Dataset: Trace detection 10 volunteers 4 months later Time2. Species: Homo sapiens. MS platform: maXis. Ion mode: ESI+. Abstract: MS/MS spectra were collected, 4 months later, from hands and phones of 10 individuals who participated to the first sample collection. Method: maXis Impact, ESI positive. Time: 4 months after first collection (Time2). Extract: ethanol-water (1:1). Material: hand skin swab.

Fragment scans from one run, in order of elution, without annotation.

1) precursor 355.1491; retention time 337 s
91.0534 / 8
119.0842 / 8
142.9373 / 37
160.9489 / 7
258.0351 / 7
258.1342 / 8
275.1974 / 11
307.1913 / 8
313.1852 / 36
318.1781 / 9
331.1917 / 11
332.1955 / 11
339.1565 / 8
355.1522 / 100

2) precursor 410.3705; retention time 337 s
124.0809 / 18
175.1460 / 17
177.1721 / 22
231.0798 / 17
331.2858 / 20
334.3247 / 18
338.3466 / 38
348.3246 / 38
350.3336 / 22
367.1483 / 26
376.3212 / 46
377.3212 / 37
387.1451 / 18
410.3755 / 100

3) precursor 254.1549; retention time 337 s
83.0865 / 7
95.0872 / 7
112.1155 / 6
128.0166 / 32
129.0153 / 16
130.0166 / 6
133.0980 / 7
136.0416 / 12
149.1377 / 7
217.1935 / 12
227.0525 / 6
232.1096 / 7
245.0652 / 7
254.1568 / 100

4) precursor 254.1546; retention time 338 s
95.0853 / 51
100.0846 / 57
119.0843 / 74
128.0119 / 100
129.0175 / 56
208.0958 / 53
208.1475 / 81
209.1249 / 64
209.1566 / 66
232.1127 / 57
235.1212 / 70
236.1967 / 64
237.1887 / 76
237.2102 / 66

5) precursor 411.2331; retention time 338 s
104.0110 / 11
195.0654 / 10
201.1347 / 11
325.2749 / 10
338.3454 / 25
348.3209 / 26
373.1187 / 9
376.3232 / 21
377.3285 / 11
392.2805 / 10
393.2444 / 10
393.3430 / 13
409.2559 / 11
411.2374 / 100

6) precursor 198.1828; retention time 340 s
105.0295 / 6
110.0035 / 5
128.1013 / 7
129.1170 / 9
139.1466 / 9
140.1037 / 8
142.1275 / 5
156.1402 / 5
157.1390 / 5
163.1583 / 9
165.0526 / 5
169.1534 / 5
174.0836 / 8
198.1851 / 100

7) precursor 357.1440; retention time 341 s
107.0701 / 59
108.0733 / 18
108.1018 / 10
169.1328 / 11
170.2008 / 11
171.0691 / 11
187.0245 / 12
203.1217 / 11
263.0854 / 12
275.2609 / 33
332.2043 / 13
334.1939 / 17
355.1515 / 23
357.1460 / 100

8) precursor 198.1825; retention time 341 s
88.0738 / 28
95.0834 / 22
105.0283 / 26
111.1147 / 35
115.0746 / 22
135.1217 / 23
144.0296 / 32
156.1377 / 28
160.9894 / 25
169.0189 / 23
170.1800 / 18
184.0485 / 11
198.1829 / 100

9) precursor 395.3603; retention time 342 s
180.1723 / 5
197.2013 / 14
198.1838 / 10
198.2090 / 4
297.2407 / 6
313.2092 / 5
318.1960 / 3
355.1578 / 3
377.3528 / 24
378.3499 / 4
393.1620 / 4
393.2010 / 4
393.2658 / 5
395.3629 / 100

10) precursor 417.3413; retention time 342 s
164.1487 / 9
187.0332 / 10
231.1495 / 9
253.2114 / 13
329.1991 / 9
333.2595 / 9
335.2243 / 9
377.1868 / 12
396.2023 / 16
398.1638 / 10
414.1790 / 12
415.1547 / 12
415.2828 / 13
417.3416 / 100

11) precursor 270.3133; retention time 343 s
90.0552 / 3
95.0543 / 4
115.1045 / 3
140.0072 / 3
151.0127 / 4
158.1891 / 4
159.1940 / 3
161.9201 / 3
183.1693 / 2
204.0816 / 3
226.0701 / 3
229.2080 / 3
268.3148 / 2
270.3150 / 100

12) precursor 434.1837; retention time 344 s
225.1490 / 26
241.1479 / 18
269.1839 / 19
287.1876 / 33
313.2102 / 29
331.2161 / 28
332.2125 / 15
355.2794 / 100
356.2874 / 29
375.2452 / 21
393.1611 / 63
394.1616 / 40
411.1730 / 66
412.1815 / 14

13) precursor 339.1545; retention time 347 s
125.0938 / 7
142.9384 / 36
144.9323 / 8
188.1151 / 6
215.1393 / 6
219.1336 / 7
270.2422 / 11
282.2749 / 8
291.1511 / 8
303.1998 / 6
303.6678 / 8
337.1054 / 42
337.2427 / 11
339.1564 / 100

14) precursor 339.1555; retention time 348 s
114.0880 / 5
142.1391 / 6
142.9376 / 29
160.9462 / 5
177.1347 / 6
195.1706 / 5
246.1104 / 6
260.1650 / 5
276.2251 / 5
299.2892 / 5
328.1665 / 5
337.1006 / 10
337.2377 / 10
339.1569 / 100

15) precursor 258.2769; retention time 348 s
95.0890 / 7
109.0967 / 8
168.1038 / 9
168.1270 / 7
187.1662 / 8
190.9975 / 7
210.1445 / 8
219.1537 / 9
221.1236 / 10
228.1579 / 7
228.1962 / 10
239.2013 / 8
240.2662 / 9
258.2782 / 100

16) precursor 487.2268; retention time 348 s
127.1455 / 11
133.0822 / 19
239.1441 / 13
352.8228 / 11
365.1437 / 25
383.1596 / 32
401.1548 / 17
407.3366 / 90
408.3367 / 36
411.1459 / 12
419.1729 / 20
442.1897 / 17
485.2901 / 14
487.2302 / 100

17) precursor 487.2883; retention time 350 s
133.0840 / 30
151.0810 / 18
177.1084 / 23
289.1536 / 20
313.2695 / 16
365.1484 / 28
383.1536 / 36
401.1686 / 32
407.3362 / 100
408.3462 / 53
419.1721 / 47
421.1743 / 28
442.1914 / 16
443.2172 / 21

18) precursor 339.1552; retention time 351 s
108.9914 / 5
142.9370 / 30
157.0991 / 5
160.9440 / 5
177.0927 / 5
253.1417 / 5
297.1898 / 5
305.6760 / 6
310.2267 / 5
318.2280 / 6
337.1078 / 8
337.2313 / 7
337.3192 / 5
339.1579 / 100

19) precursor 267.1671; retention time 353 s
95.0872 / 15
98.9844 / 100
119.9589 / 21
121.1060 / 17
155.0505 / 18
155.0676 / 23
185.1245 / 20
205.1877 / 19
210.8233 / 15
223.2004 / 15
229.0752 / 21
236.0955 / 21
249.1525 / 16
262.0918 / 17

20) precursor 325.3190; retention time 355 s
95.0861 / 3
104.0698 / 3
109.0973 / 3
170.0787 / 3
185.0243 / 3
215.0314 / 3
243.1659 / 3
269.1857 / 3
279.2071 / 3
281.2997 / 8
285.2823 / 3
304.1606 / 3
307.3029 / 6
325.3189 / 100

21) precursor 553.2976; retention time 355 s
177.1349 / 4
307.1703 / 4
337.2098 / 4
469.2523 / 4
473.3447 / 100
474.3430 / 32
475.3508 / 10
550.8334 / 4
551.2894 / 6
551.3506 / 4

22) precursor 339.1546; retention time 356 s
121.1017 / 6
137.1046 / 6
137.1325 / 6
142.9381 / 19
145.0465 / 6
167.0375 / 8
253.8927 / 6
277.2453 / 5
278.9911 / 5
282.2819 / 9
296.2925 / 51
305.2307 / 5
337.1058 / 12
339.1582 / 100

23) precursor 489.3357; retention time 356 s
222.9721 / 7
365.1383 / 19
383.1514 / 12
401.1609 / 5
401.1939 / 6
407.3385 / 13
408.3352 / 10
409.3545 / 7
419.1738 / 8
420.1718 / 5
442.1978 / 12
487.2318 / 40
487.3058 / 8
489.3365 / 100

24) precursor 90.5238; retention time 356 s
79.0166 / 100
81.5211 / 47
88.0217 / 100
90.5235 / 59

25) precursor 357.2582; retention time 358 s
120.0854 / 6
174.9775 / 6
197.1304 / 8
199.1279 / 6
252.2374 / 6
263.2381 / 10
270.3168 / 7
287.1006 / 7
296.2934 / 53
297.2982 / 12
335.1295 / 7
355.1979 / 7
355.3649 / 47
357.2607 / 100

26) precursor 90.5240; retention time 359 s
79.0177 / 41
80.1024 / 35
88.0240 / 100

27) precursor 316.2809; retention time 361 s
99.0441 / 20
106.0846 / 59
107.0862 / 15
119.0822 / 15
123.1120 / 18
138.9707 / 20
149.0629 / 17
155.1100 / 17
156.1428 / 18
189.0639 / 15
217.1910 / 19
228.1999 / 20
280.2428 / 21
316.2797 / 100

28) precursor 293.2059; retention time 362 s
125.0941 / 12
149.0188 / 15
165.9745 / 16
167.0377 / 13
169.1588 / 12
193.0914 / 14
226.0404 / 13
251.0942 / 15
274.1723 / 15
275.1987 / 13
277.8657 / 15
283.1723 / 13
291.1958 / 15
293.2080 / 100

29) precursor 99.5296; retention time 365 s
88.1074 / 25
97.0065 / 75
97.0283 / 100

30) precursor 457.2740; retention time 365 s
121.0973 / 12
156.9245 / 12
279.2205 / 12
283.0815 / 13
304.0912 / 12
358.0012 / 13
369.1579 / 65
369.1972 / 13
387.1675 / 19
392.1787 / 24
393.1671 / 15
397.6833 / 12
410.1907 / 17
457.2752 / 100

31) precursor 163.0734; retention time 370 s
87.9003 / 3
91.0535 / 4
92.0571 / 3
104.8877 / 3
105.0331 / 35
137.9730 / 3
163.0755 / 100

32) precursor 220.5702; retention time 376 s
105.0338 / 100
124.0477 / 31
160.9894 / 30
161.0975 / 31
175.9979 / 31
187.0359 / 32
197.0133 / 79
200.0586 / 38
201.0027 / 42
209.0613 / 96
215.0150 / 52
218.0701 / 88
219.0072 / 40
219.0307 / 34

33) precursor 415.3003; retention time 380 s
89.0638 / 2
150.1141 / 2
171.0302 / 2
184.2187 / 2
263.1500 / 2
297.2790 / 21
298.2794 / 3
333.1652 / 2
351.1510 / 2
369.1666 / 3
391.6896 / 2
413.2870 / 2
413.4059 / 2
415.3020 / 100

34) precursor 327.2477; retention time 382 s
133.1024 / 6
161.1310 / 6
176.9869 / 6
185.1031 / 6
202.1133 / 6
227.1998 / 7
233.1541 / 6
236.1479 / 6
239.1263 / 6
304.1890 / 6
312.2951 / 6
321.1568 / 8
325.1987 / 10
327.2508 / 100

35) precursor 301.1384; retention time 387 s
76.0373 / 15
90.0535 / 13
99.0797 / 14
121.1021 / 12
123.1207 / 12
125.1319 / 14
183.1640 / 13
195.1711 / 15
240.2361 / 14
247.2394 / 20
255.2265 / 12
282.2732 / 13
299.3480 / 48
301.1419 / 100

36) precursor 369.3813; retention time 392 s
89.0589 / 5
106.0849 / 4
133.0843 / 5
166.0846 / 3
233.1326 / 3
285.1577 / 5
324.3252 / 80
325.3287 / 21
326.3306 / 5
331.1845 / 5
367.2485 / 3
369.3858 / 100

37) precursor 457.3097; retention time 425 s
89.0610 / 5
221.1480 / 5
243.1453 / 6
297.1937 / 6
311.2598 / 7
347.2834 / 6
352.3625 / 10
353.3626 / 9
381.3098 / 6
385.3506 / 6
397.3348 / 9
400.3038 / 5
422.6595 / 5
457.3148 / 100

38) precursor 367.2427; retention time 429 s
103.1241 / 3
103.8590 / 4
115.0322 / 4
127.1174 / 3
174.9920 / 6
201.1521 / 3
217.1473 / 3
223.1261 / 3
303.1420 / 4
306.2094 / 3
339.1674 / 3
344.1723 / 5
365.2653 / 9
367.2472 / 100

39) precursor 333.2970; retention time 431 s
85.1025 / 25
89.0593 / 93
107.0666 / 39
117.0755 / 21
133.0878 / 100
141.1614 / 21
151.0964 / 95
152.1044 / 33
191.1277 / 34
211.0986 / 23
273.1819 / 27
273.2377 / 24
287.2363 / 26
333.2929 / 62

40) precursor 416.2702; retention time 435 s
85.1007 / 2
149.0942 / 3
191.1742 / 2
216.1686 / 2
271.1654 / 3
291.1823 / 3
295.1933 / 3
310.3112 / 2
313.1998 / 2
339.1057 / 2
382.3208 / 3
414.3190 / 5
414.7184 / 2
416.2742 / 100

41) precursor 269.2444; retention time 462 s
97.0992 / 80
123.1134 / 33
125.0917 / 30
129.0952 / 31
139.1146 / 33
149.1314 / 38
168.1660 / 34
204.0275 / 30
205.1947 / 34
209.2266 / 31
233.2274 / 94
251.2391 / 100
252.2448 / 46
269.2411 / 55

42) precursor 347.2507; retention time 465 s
133.0749 / 8
137.1626 / 7
139.1463 / 9
151.0981 / 6
227.1153 / 7
263.0397 / 4
271.2695 / 8
277.9181 / 10
280.3321 / 4
301.2171 / 6
305.2546 / 7
326.2119 / 7
331.2184 / 9
347.2541 / 100

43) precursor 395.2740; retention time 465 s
85.1013 / 4
153.0788 / 5
167.1814 / 5
201.0194 / 6
209.1850 / 4
220.0182 / 5
285.1577 / 6
340.7450 / 5
349.1727 / 5
355.3397 / 5
376.8371 / 5
386.3737 / 5
393.2024 / 8
395.2742 / 100

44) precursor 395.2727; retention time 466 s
137.1303 / 4
192.1826 / 4
198.1828 / 5
198.9989 / 4
201.0452 / 4
216.2036 / 4
217.0267 / 4
229.1740 / 5
259.9732 / 4
260.1273 / 4
375.3481 / 4
393.2039 / 8
393.2645 / 4
395.2773 / 100

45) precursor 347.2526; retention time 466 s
90.9757 / 17
149.0164 / 19
180.1090 / 16
223.2066 / 16
245.0724 / 22
306.2715 / 10
310.1148 / 16
334.1650 / 13
344.7953 / 16
345.2314 / 17
345.3276 / 12
347.2570 / 100

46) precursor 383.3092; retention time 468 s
133.1051 / 6
135.1172 / 6
139.1115 / 5
142.1182 / 6
182.1877 / 6
239.2348 / 6
255.2330 / 6
267.2534 / 6
304.1507 / 6
333.2054 / 5
338.3365 / 9
340.2575 / 6
381.2998 / 8
383.3138 / 100

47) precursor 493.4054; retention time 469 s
85.1002 / 11
89.0592 / 48
117.0921 / 12
133.0854 / 62
177.1118 / 18
211.2400 / 10
221.1398 / 12
239.1521 / 11
255.2685 / 12
283.1753 / 44
299.2903 / 11
343.3194 / 15
491.3354 / 19
493.4118 / 100

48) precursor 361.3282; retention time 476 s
89.0633 / 19
90.0611 / 16
99.1166 / 29
111.1148 / 19
135.0893 / 19
151.0960 / 100
152.0966 / 15
152.1153 / 21
167.1765 / 20
211.2381 / 24
267.2606 / 24
271.1979 / 15
341.3014 / 39
361.3254 / 69

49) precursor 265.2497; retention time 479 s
97.0997 / 23
111.9787 / 15
125.1296 / 20
126.0999 / 18
135.1148 / 20
149.1329 / 22
177.1642 / 20
184.8973 / 25
209.0731 / 17
247.2394 / 19
247.2643 / 27
248.2431 / 12
249.1393 / 16
265.2531 / 100

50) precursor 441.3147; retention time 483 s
113.0639 / 5
133.1005 / 5
143.1021 / 5
145.0970 / 4
147.0840 / 4
181.0853 / 6
187.0906 / 5
313.2667 / 4
327.2291 / 4
351.2780 / 6
373.2281 / 6
376.2704 / 4
439.3291 / 5
441.3196 / 100

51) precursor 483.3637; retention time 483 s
117.0667 / 13
125.0963 / 29
201.1506 / 12
207.1010 / 14
209.0877 / 12
241.2089 / 13
295.1932 / 14
322.3029 / 17
411.3087 / 12
480.3411 / 23
481.3571 / 100
481.4395 / 15
481.7691 / 14
483.3697 / 85

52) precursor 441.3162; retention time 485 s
83.0504 / 7
92.0495 / 7
135.1126 / 8
217.1940 / 7
237.1369 / 7
240.1777 / 7
254.1532 / 9
316.0416 / 9
355.3032 / 7
375.2520 / 8
421.3144 / 7
439.3085 / 17
439.3402 / 14
441.3217 / 100

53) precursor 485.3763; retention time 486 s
109.1016 / 5
117.0860 / 5
143.1068 / 6
172.1228 / 7
190.9705 / 5
289.3004 / 6
341.3117 / 5
359.3132 / 5
388.2703 / 7
447.2916 / 5
468.3135 / 7
483.3051 / 5
483.3686 / 17
485.3804 / 100

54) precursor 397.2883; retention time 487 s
107.0843 / 64
160.1248 / 62
161.1312 / 64
163.1459 / 60
179.1756 / 59
296.2922 / 53
296.3436 / 80
303.2943 / 70
312.2674 / 64
313.1578 / 63
318.3245 / 53
327.2260 / 78
328.2371 / 58
395.3631 / 100

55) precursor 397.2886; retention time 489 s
90.9777 / 6
111.1171 / 7
111.1381 / 8
134.1198 / 7
135.0063 / 6
153.0905 / 7
190.1604 / 7
241.1969 / 7
305.1481 / 6
327.2203 / 7
350.3353 / 7
357.1893 / 8
374.2661 / 6
397.2889 / 100

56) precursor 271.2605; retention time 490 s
85.0998 / 56
89.0573 / 51
103.0775 / 49
123.0502 / 45
123.1143 / 58
134.9854 / 54
157.9711 / 44
161.1337 / 21
189.9956 / 34
191.0890 / 25
205.0811 / 45
253.1738 / 39
271.2584 / 100

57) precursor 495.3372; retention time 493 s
137.0585 / 4
244.2326 / 5
367.2346 / 5
379.2555 / 7
385.2264 / 6
429.3147 / 4
437.3145 / 4
453.3304 / 31
454.3406 / 11
455.3218 / 6
479.0526 / 5
492.3262 / 6
493.3521 / 17
495.3371 / 100

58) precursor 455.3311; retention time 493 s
109.0977 / 9
171.1218 / 12
381.2873 / 9
385.2395 / 9
412.2790 / 9
413.2562 / 10
415.8793 / 8
423.7289 / 9
424.3150 / 9
452.3793 / 9
452.8053 / 11
453.3329 / 60
453.4128 / 9
455.3376 / 100

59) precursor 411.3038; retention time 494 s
121.0979 / 3
124.0793 / 3
150.1293 / 3
185.1336 / 3
191.0290 / 4
191.1776 / 3
233.1944 / 3
343.9728 / 4
361.2108 / 3
363.4270 / 4
369.2858 / 3
369.3561 / 4
376.3267 / 7
411.3085 / 100

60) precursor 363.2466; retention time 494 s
90.9779 / 44
99.1237 / 55
122.0239 / 58
149.0230 / 52
150.0244 / 52
158.9613 / 72
226.9509 / 100
252.1242 / 65
277.1737 / 45
295.1360 / 71
300.6975 / 55
303.1113 / 49
361.3016 / 66
361.6573 / 43

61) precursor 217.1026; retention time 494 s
82.9453 / 10
158.9612 / 7
183.7955 / 7
193.9559 / 8
215.1463 / 16
217.1045 / 100

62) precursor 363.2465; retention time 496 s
103.0735 / 9
121.0188 / 8
149.0195 / 19
158.9609 / 10
189.1736 / 9
226.9556 / 26
240.2272 / 9
243.0922 / 7
252.1331 / 15
325.1967 / 8
342.0039 / 9
361.3274 / 14
361.3652 / 11
363.2473 / 100

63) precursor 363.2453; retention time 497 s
90.9852 / 19
129.9870 / 20
138.9980 / 29
149.0227 / 57
150.0342 / 31
158.9637 / 59
226.9524 / 69
226.9809 / 22
251.1239 / 43
304.1160 / 22
361.1416 / 20
361.2513 / 38
361.3124 / 24
363.2474 / 100

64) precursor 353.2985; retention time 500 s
99.0620 / 10
101.0388 / 11
117.0754 / 11
147.0865 / 10
177.1619 / 8
182.1851 / 12
213.1682 / 8
216.9272 / 10
226.9511 / 9
305.2556 / 8
317.3132 / 9
331.3051 / 9
351.3417 / 18
353.3010 / 100

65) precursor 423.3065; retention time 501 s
97.0203 / 80
139.9107 / 62
203.1758 / 63
215.0171 / 73
216.9182 / 73
220.9467 / 68
223.2067 / 92
264.2328 / 87
337.8570 / 75
381.3005 / 77
385.2292 / 73
386.1595 / 63
407.3721 / 80
421.2383 / 100

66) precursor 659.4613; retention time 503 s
173.1317 / 9
507.3889 / 9
621.8405 / 9
628.8979 / 10
635.4080 / 17
641.0089 / 9
656.0209 / 10
656.5008 / 9
656.5422 / 10
656.9949 / 12
657.4283 / 9
657.4651 / 16
657.7756 / 9
659.4707 / 100

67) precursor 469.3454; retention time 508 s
109.1047 / 3
113.0976 / 2
161.1307 / 3
177.1588 / 3
188.1261 / 4
231.2038 / 3
241.2177 / 2
329.2603 / 3
342.2679 / 3
352.3711 / 3
442.7859 / 2
467.2902 / 2
467.3472 / 3
469.3492 / 100

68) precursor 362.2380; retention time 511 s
81.0925 / 3
90.9781 / 8
151.0890 / 8
158.9641 / 5
223.1299 / 6
226.9490 / 18
227.9599 / 4
319.2629 / 10
323.1008 / 5
344.2198 / 5
346.7723 / 6
347.1393 / 7
360.6697 / 2
362.2393 / 100

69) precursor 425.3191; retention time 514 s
82.9433 / 6
150.1310 / 7
163.1454 / 6
207.1665 / 6
255.2294 / 6
267.2692 / 6
291.8784 / 7
325.2065 / 6
355.2615 / 11
356.2610 / 12
423.1969 / 6
423.2080 / 6
423.3708 / 7
425.3228 / 100

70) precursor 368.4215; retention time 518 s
137.8627 / 5
157.9481 / 4
158.9652 / 3
175.1405 / 4
183.1124 / 5
184.8864 / 4
243.2059 / 3
247.2325 / 4
301.2101 / 3
324.3345 / 4
329.2369 / 4
329.2599 / 7
350.2407 / 4
368.4233 / 100

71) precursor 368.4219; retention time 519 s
93.0681 / 7
107.0842 / 5
159.1113 / 5
160.1195 / 7
166.0976 / 8
190.1684 / 5
233.2210 / 5
243.2112 / 6
275.2642 / 5
301.2110 / 6
329.2453 / 5
365.2379 / 5
366.3417 / 7
368.4258 / 100

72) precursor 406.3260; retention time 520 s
133.9813 / 17
136.9696 / 17
339.0287 / 15
341.1758 / 16
349.1996 / 16
360.3277 / 55
362.1105 / 12
364.2800 / 17
365.1580 / 12
367.1345 / 13
370.3907 / 11
402.9120 / 12
404.3034 / 16
406.3315 / 100

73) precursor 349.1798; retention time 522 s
107.0864 / 58
111.1150 / 55
139.1140 / 80
151.1476 / 70
277.2560 / 51
301.2839 / 79
304.2690 / 62
315.3028 / 23
321.3178 / 36
346.0571 / 35
347.2858 / 100
347.3000 / 58
347.3100 / 65

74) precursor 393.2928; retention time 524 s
95.0854 / 7
109.1016 / 8
113.1343 / 11
138.8768 / 7
145.0970 / 7
149.0212 / 30
159.1162 / 7
167.0328 / 13
181.0879 / 7
201.1638 / 7
213.1679 / 7
255.2106 / 11
281.1655 / 11
393.2942 / 100

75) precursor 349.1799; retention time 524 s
151.1057 / 7
179.1274 / 8
198.9063 / 1
289.1684 / 6
289.2835 / 6
307.1568 / 4
307.2545 / 5
311.1320 / 5
321.3189 / 5
324.1454 / 3
349.1831 / 100

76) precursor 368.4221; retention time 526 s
125.1321 / 4
139.1423 / 4
216.9274 / 4
217.1210 / 3
221.2223 / 4
251.2334 / 3
253.8680 / 4
301.1493 / 4
302.3663 / 3
324.3289 / 5
325.3368 / 3
327.1809 / 3
366.1329 / 4
368.4262 / 100

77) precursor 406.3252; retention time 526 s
89.0630 / 16
114.1332 / 15
132.9813 / 16
137.1283 / 16
205.2010 / 17
233.2275 / 18
241.0053 / 16
318.2856 / 14
329.1314 / 12
338.3407 / 12
360.3241 / 26
361.3228 / 14
364.2958 / 13
406.3274 / 100

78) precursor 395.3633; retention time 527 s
85.0989 / 46
111.1168 / 29
125.1344 / 26
145.0979 / 41
159.1155 / 58
175.1467 / 27
199.1454 / 26
203.1763 / 26
241.1908 / 42
321.2549 / 27
376.8968 / 25
393.2038 / 67
393.3030 / 77
395.3676 / 100

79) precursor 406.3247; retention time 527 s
85.0999 / 14
145.1021 / 14
281.9051 / 15
360.3236 / 12
360.3674 / 18
361.1121 / 11
364.2542 / 12
364.9002 / 7
367.0628 / 12
404.3243 / 11
406.3256 / 100

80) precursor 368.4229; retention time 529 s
147.1421 / 8
163.1434 / 4
184.8896 / 4
233.2213 / 2
268.1231 / 5
271.2501 / 7
320.8471 / 2
324.3502 / 8
350.9279 / 3
351.7822 / 4
366.1289 / 5
366.3117 / 5
366.8452 / 3
368.4250 / 100

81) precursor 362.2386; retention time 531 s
90.9747 / 21
158.9665 / 19
167.9882 / 7
226.9532 / 25
227.2838 / 2
227.8933 / 3
227.9521 / 7
291.9469 / 6
294.9299 / 8
343.3076 / 10
360.3333 / 13
362.2413 / 100

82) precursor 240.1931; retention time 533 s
90.9796 / 10
97.1028 / 19
102.0898 / 15
126.1001 / 15
127.9147 / 6
147.8527 / 14
152.1008 / 20
158.9583 / 11
181.0988 / 12
181.1568 / 18
240.1961 / 100

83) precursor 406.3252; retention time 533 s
107.0822 / 9
135.0095 / 10
185.9003 / 8
226.9451 / 7
270.9861 / 11
286.2823 / 7
308.2918 / 12
360.3210 / 16
360.9528 / 3
361.3352 / 10
386.7429 / 10
391.3553 / 7
403.1841 / 4
406.3306 / 100

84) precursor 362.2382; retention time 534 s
90.9765 / 77
158.9624 / 36
205.0527 / 40
225.0275 / 40
226.9533 / 100
227.9507 / 39
230.0560 / 31
240.0576 / 34
273.3232 / 28
294.9440 / 27
321.2251 / 25
360.2047 / 23
360.3238 / 90
360.3823 / 60

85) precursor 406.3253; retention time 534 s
184.8869 / 12
191.1772 / 10
201.1697 / 14
215.1838 / 8
226.9572 / 14
318.2748 / 9
337.0934 / 13
346.3015 / 6
360.3140 / 23
361.3259 / 12
372.7352 / 14
404.2600 / 9
404.3165 / 12
406.3266 / 100

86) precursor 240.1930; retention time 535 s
119.1409 / 2
125.0918 / 18
135.1171 / 12
139.1161 / 14
152.1055 / 24
176.1459 / 20
181.1588 / 36
222.1850 / 11
240.1963 / 100

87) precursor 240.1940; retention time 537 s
103.9606 / 2
123.1189 / 11
125.0900 / 6
138.0903 / 13
145.9064 / 4
152.1134 / 11
162.1917 / 3
181.1539 / 11
183.1781 / 11
201.1418 / 10
240.1969 / 100

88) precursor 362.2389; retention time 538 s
90.9761 / 8
108.9857 / 4
158.9643 / 19
162.1261 / 5
226.9518 / 24
227.2428 / 1
308.7682 / 2
318.0627 / 6
350.8244 / 6
353.7755 / 3
360.3186 / 10
360.3757 / 6
362.2420 / 100

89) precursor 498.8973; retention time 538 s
89.0557 / 22
90.9742 / 36
158.9643 / 76
225.1445 / 21
226.9548 / 77
258.2220 / 21
362.2748 / 19
362.9258 / 45
430.9325 / 19
430.9582 / 24
434.3362 / 20
496.3876 / 20
497.0175 / 22
497.3794 / 100

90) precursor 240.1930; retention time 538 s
90.9723 / 12
107.0887 / 11
125.0968 / 14
139.1120 / 9
166.1188 / 15
179.1015 / 15
180.1471 / 20
181.1583 / 11
192.8683 / 4
198.0912 / 15
222.1859 / 15
240.1949 / 100

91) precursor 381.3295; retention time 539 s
90.9759 / 4
106.0776 / 3
107.9677 / 4
176.0618 / 3
226.9483 / 5
310.3643 / 3
312.1234 / 4
338.3446 / 4
339.1466 / 4
339.3482 / 3
341.3640 / 3
348.3380 / 3
379.1216 / 3
381.3348 / 100
